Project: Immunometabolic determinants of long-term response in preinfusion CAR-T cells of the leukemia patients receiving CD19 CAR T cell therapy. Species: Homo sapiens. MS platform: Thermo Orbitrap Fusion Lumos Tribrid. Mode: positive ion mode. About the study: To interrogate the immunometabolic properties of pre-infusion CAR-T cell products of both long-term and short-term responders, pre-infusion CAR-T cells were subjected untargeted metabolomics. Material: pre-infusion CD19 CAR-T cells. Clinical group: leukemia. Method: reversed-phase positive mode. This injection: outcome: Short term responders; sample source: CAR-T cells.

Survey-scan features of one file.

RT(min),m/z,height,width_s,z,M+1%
0.92,847.8267,5.1e5,4,-,-
0.92,1390.7226,4.9e5,3,-,-
0.92,915.8138,4.7e5,3,-,-
0.92,1349.2444,4.4e5,3,-,-
0.92,472.9022,3.3e5,3,-,-
0.92,1139.7712,2.9e5,4,-,-
0.93,752.8317,1.1e6,3,-,-
0.93,541.1212,7.5e5,6,-,-
0.94,174.9380,1.4e6,3,-,-
0.94,244.9235,9.1e5,4,-,-
0.94,207.1356,5.9e5,5,-,-
0.94,209.1149,4.9e5,6,-,-
0.94,350.9873,4.9e5,8,-,-
0.94,135.0028,4.7e5,5,-,-
0.94,507.4029,3.7e5,6,-,-
0.95,193.0836,6.2e5,6,-,-
0.96,167.0678,1.3e6,5,-,-
0.96,185.9903,1.2e6,3,-,-
0.96,304.8264,1.2e6,2,-,-
0.96,154.0475,1.2e6,5,-,-
0.96,185.0422,9.0e5,6,-,-
0.96,222.8679,8.1e5,2,-,-
0.96,246.8677,7.6e5,2,-,-
0.96,112.8956,6.3e5,3,-,-
0.96,484.7887,6.1e5,3,-,-
0.96,364.8294,5.8e5,3,-,-
0.97,341.0286,1.3e6,3,-,-
0.97,382.7669,1.0e6,2,-,-
0.97,400.7587,9.8e5,2,-,-
0.97,414.7357,8.3e5,2,-,-
0.97,148.0039,7.2e5,3,-,-
0.97,324.8084,6.6e5,2,-,-
0.98,169.9857,1.3e6,3,-,-
0.98,320.8656,1.3e6,3,-,-
0.98,572.6376,1.2e6,2,-,-
0.98,138.9064,1.1e6,2,-,-
0.98,400.8061,1.1e6,2,-,-
0.98,238.8627,9.9e5,3,-,-
0.98,296.8213,9.5e5,3,-,-
0.98,258.8653,9.5e5,2,-,-
